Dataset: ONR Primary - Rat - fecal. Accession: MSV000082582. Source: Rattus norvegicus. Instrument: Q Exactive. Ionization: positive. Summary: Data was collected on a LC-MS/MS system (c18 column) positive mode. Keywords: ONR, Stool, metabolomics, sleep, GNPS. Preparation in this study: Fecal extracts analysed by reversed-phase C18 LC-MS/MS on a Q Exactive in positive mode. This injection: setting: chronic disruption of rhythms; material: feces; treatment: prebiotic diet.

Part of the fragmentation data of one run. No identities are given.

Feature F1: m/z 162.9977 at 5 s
#mz Int.
62.9460 4
72.9234 4
80.9456 19
84.9599 100
98.9559 4
102.9705 20
116.9661 37
139.9823 86
140.9724 5

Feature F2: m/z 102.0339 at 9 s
#mz Int.
56.9653 19
71.9522 15
74.0604 5
84.9599 100
97.0077 8

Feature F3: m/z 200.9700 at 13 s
#mz Int.
84.9599 40
102.9703 8
116.9885 4
134.9990 22
153.0096 10
162.9939 25
172.9782 11
190.9888 100
191.9897 11
200.9731 23

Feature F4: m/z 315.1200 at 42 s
#mz Int.
70.0655 4
84.0814 4
110.0714 5
123.0441 100
137.0600 17
149.0602 6
156.0770 4
161.0603 6
175.0758 5
187.0756 13
279.1012 10
297.1118 35

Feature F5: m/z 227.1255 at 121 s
#mz Int.
86.0965 11
90.9767 13
196.1552 6
196.2287 7
227.1253 100

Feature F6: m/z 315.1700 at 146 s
#mz Int.
55.0548 26
59.0496 3
70.0658 4
83.0493 7
86.0967 18
101.0597 45
123.0444 5
129.1018 5
215.1184 66
251.1805 6
269.1895 6
297.1116 4
297.1852 4
315.1685 100

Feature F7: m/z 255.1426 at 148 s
#mz Int.
84.9597 7
125.0960 11
141.8595 7
176.9399 8
195.1103 8
232.9288 15
239.0924 9
250.9386 11
255.1432 100

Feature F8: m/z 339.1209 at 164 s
#mz Int.
70.0656 5
71.9800 4
86.0967 6
95.9300 4
116.9415 4
214.1078 7
225.1206 8
339.1197 100

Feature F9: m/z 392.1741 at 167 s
#mz Int.
67.0764 3
70.0652 4
86.0967 22
149.0226 6
155.0860 4
201.1646 6
211.1487 35
229.1590 44
230.1621 4
247.1694 100
248.1722 5
257.1546 7
275.1648 18
293.1751 31
361.7918 4

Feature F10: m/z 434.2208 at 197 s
#mz Int.
95.0859 4
109.1017 4
133.1017 5
145.1015 3
159.1180 4
173.1336 5
197.1332 6
211.1485 8
213.1651 4
229.1951 11
241.1965 4
253.1955 31
271.2057 42
272.2098 6
287.2000 7
299.2005 100
300.2037 7
301.2167 9
317.2115 23
353.1787 4
381.1729 8

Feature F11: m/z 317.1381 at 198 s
#mz Int.
81.0702 18
95.0855 16
105.0701 15
107.0493 83
107.0856 14
109.1012 20
131.0854 14
133.0648 100
133.1011 19
139.1115 14
145.0645 22
145.1014 17
147.1171 35
157.1017 16
161.0603 14
187.0756 38
193.1225 37
197.1331 16
211.1480 18
225.1640 15
239.1074 17
253.1951 55
263.1072 26
271.2060 57
281.1170 79
299.1255 78
299.2000 26
317.1368 51

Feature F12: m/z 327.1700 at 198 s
#mz Int.
81.0705 5
93.0699 4
137.0957 5
148.0734 45
184.0733 4
202.0839 100
203.0883 4
327.1686 57

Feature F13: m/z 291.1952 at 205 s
#mz Int.
67.0548 9
81.0703 19
91.0544 9
93.0701 30
95.0492 8
95.0856 18
107.0493 19
107.0857 7
109.1016 7
119.0853 15
121.1017 9
131.0858 16
133.1012 17
135.0806 18
145.1014 19
147.0800 9
147.1168 16
149.0965 8
151.0751 8
159.1177 7
161.0963 17
166.0866 10
189.1281 7
227.1800 7
245.1540 9
273.1102 7
273.1855 25
291.1933 100

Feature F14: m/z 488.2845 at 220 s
#mz Int.
110.0714 8
178.0977 23
180.1026 6
184.1087 6
196.1083 100
345.1448 17

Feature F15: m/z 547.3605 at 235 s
#mz Int.
139.0389 6
385.3698 5
447.3119 6
547.3648 100

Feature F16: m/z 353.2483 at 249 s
#mz Int.
81.0701 13
93.0706 8
95.0856 12
105.0705 9
109.1021 7
119.0865 7
121.1023 8
131.0867 8
133.1011 10
145.1012 14
147.1172 13
157.1018 16
159.1171 11
161.1341 7
171.1181 7
183.1188 7
197.1328 14
209.1349 7
211.1485 16
213.1662 8
243.1387 13
252.1893 9
253.1598 10
271.1712 8
307.2417 14
317.2285 7
335.2381 25
353.2503 100

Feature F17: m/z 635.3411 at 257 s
#mz Int.
148.0736 19
202.0840 47
204.0635 18
206.0792 18
327.1674 18
331.1630 100
332.1676 6
635.3480 4

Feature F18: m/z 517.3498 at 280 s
#mz Int.
51.0206 47
109.1013 67
147.1180 72
237.7491 56
326.0211 58
475.3433 100

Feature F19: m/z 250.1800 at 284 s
#mz Int.
95.0859 4
157.1016 3
181.1015 4
195.1176 10
209.1327 12
250.1782 100

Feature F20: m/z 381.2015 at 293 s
#mz Int.
69.0703 4
71.0211 2
81.0702 6
83.0860 5
85.0651 5
91.0542 3
93.0701 4
105.0699 4
107.0860 5
109.1015 6
119.0854 5
121.1009 4
132.8564 3
133.1007 3
135.1168 3
145.1008 5
157.1016 3
159.1169 5
197.1342 3
199.1475 3
299.2050 5
335.2219 3
363.3026 3
381.2008 100

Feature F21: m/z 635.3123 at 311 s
#mz Int.
164.0475 4
180.1025 4
224.0598 19
242.0708 5
331.1381 13
343.1411 4
349.1441 100
350.1474 3
367.1548 31
456.2189 9
462.3214 5
463.3198 4
510.2255 14

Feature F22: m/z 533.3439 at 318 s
#mz Int.
105.0338 33
109.1017 6
116.1360 6
124.9287 7
131.8556 6
315.8002 8
315.8472 7
413.1230 10
482.1581 7
533.3465 100

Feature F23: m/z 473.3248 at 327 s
#mz Int.
80.9481 11
81.0702 12
83.9445 6
85.0650 8
93.0703 8
95.0855 10
121.1015 8
123.1165 8
149.0968 11
165.0909 13
251.1916 7
473.3252 100

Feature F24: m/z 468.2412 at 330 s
#mz Int.
80.9482 27
95.0857 3
184.0736 35
427.2164 41
428.2156 3
433.2334 22
445.2258 100
446.2296 9

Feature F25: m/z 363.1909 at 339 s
#mz Int.
67.9566 6
70.8920 6
101.9863 7
179.0707 39
187.1133 8
251.1791 8
281.2249 7
354.7660 8
363.1889 100

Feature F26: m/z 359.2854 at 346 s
#mz Int.
81.0701 44
83.0857 19
95.0856 43
96.0890 20
107.0855 32
109.1014 43
110.1047 21
121.1014 28
122.1046 21
133.1014 25
134.1046 20
135.1169 38
136.1204 37
147.1170 27
148.1203 28
149.1328 27
150.1360 27
161.1328 28
162.1360 24
175.1483 18
176.1517 22
215.1796 18
216.1831 39
222.1574 23
248.1728 35
262.1885 23
276.2043 21
359.2860 100

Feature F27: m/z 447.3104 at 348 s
#mz Int.
75.0266 100
92.0529 25
101.9863 5
225.1629 6
227.1791 5
234.9367 5
275.1626 5
428.2997 6
429.2230 7
447.3151 11

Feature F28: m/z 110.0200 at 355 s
#mz Int.
67.0546 12
77.9992 8
81.0702 4
86.0067 4
87.0042 100
88.0045 11
96.0095 9
97.0096 6

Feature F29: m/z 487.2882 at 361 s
#mz Int.
95.0853 1
109.1014 2
145.9649 2
187.1102 1
201.1266 1
487.2856 100

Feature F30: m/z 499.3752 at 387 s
#mz Int.
64.0006 2
90.9767 6
117.9495 2
158.9647 11
177.0643 3
310.1049 3
329.2460 18
347.2534 11
499.3805 100

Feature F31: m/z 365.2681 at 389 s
#mz Int.
54.0839 6
56.0531 6
70.0655 16
102.9481 7
135.1172 10
186.9621 6
342.6792 8
347.2570 10
347.9867 7
365.2711 100

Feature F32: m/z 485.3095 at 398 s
#mz Int.
64.9388 2
276.7773 2
485.3059 100

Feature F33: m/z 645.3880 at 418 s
#mz Int.
345.1808 100
345.2379 18
346.1842 8
363.1901 23

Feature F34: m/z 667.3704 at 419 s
#mz Int.
345.1806 100
345.2378 27
346.1838 8
363.1917 26
667.3652 8

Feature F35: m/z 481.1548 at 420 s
#mz Int.
52.9302 5
90.9766 72
116.9723 8
123.9529 5
204.2231 6
230.8391 6
302.7682 6
345.1808 100
345.2390 25
350.2900 7
357.1366 9
363.1900 29
413.1671 24
416.1692 8
417.1757 8
418.1678 6
470.3987 6

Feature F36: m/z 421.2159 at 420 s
#mz Int.
73.9254 4
95.0858 8
149.8471 5
166.8506 6
352.8730 6
375.1856 12
393.1950 100
394.1947 6
416.2111 13

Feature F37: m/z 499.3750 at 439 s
#mz Int.
52.0103 6
58.0263 6
64.0837 6
71.9756 6
90.9768 29
158.9641 27
226.9512 8
496.0277 7
499.3744 100

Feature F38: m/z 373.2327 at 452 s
#mz Int.
50.0476 2
149.0961 3
191.0288 10
274.8328 2
373.2326 100

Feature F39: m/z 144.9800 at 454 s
#mz Int.
62.9295 17
103.9557 10
121.9663 100
144.9822 5

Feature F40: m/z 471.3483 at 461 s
#mz Int.
65.9116 3
179.1045 43
241.8339 4
354.2881 6
453.3352 22
471.3443 100

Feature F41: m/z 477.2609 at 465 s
#mz Int.
65.9282 6
161.8826 7
477.2610 100

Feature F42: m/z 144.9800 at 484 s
#mz Int.
62.9295 18
103.9557 12
121.9663 100
144.9823 5

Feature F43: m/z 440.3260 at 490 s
#mz Int.
57.0607 3
90.9766 14
142.8730 4
158.0347 21
190.0024 5
242.8245 6
440.3260 100

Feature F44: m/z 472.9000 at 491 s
#mz Int.
58.9089 5
64.9778 100
132.0840 5
141.0739 18
177.9153 6
180.1657 6
189.8666 5
200.9526 91
215.7938 5
254.8092 5
268.1797 5
271.8770 6
275.7110 6

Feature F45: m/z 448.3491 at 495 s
#mz Int.
74.9826 7
90.9767 30
151.0756 100
152.0791 31
184.8891 16
191.1068 45
192.1103 10
205.1214 25
206.1264 9
316.0399 11
319.0488 7
353.2306 9

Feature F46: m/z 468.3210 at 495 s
#mz Int.
164.8623 3
172.0494 4
319.2622 17
468.3202 100

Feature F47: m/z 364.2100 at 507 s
#mz Int.
251.0816 8
252.0898 6
253.0975 8
265.0973 100
266.1013 7
364.2152 22

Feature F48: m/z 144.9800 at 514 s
#mz Int.
62.9295 17
103.9556 12
121.9662 100
144.9822 6

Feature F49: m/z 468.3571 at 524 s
#mz Int.
53.0719 2
87.8662 3
130.9552 2
153.0309 3
167.1782 3
186.0651 14
283.0632 3
305.2806 10
306.2009 3
468.3581 100

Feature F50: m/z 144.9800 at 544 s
#mz Int.
62.9295 19
103.9556 11
121.9662 100
144.9822 6

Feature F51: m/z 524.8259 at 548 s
#mz Int.
118.0917 5
147.0675 5
184.8891 100
252.8761 71
315.9011 7
318.7694 7
320.8655 36
326.2763 7
435.4920 6
471.2195 6
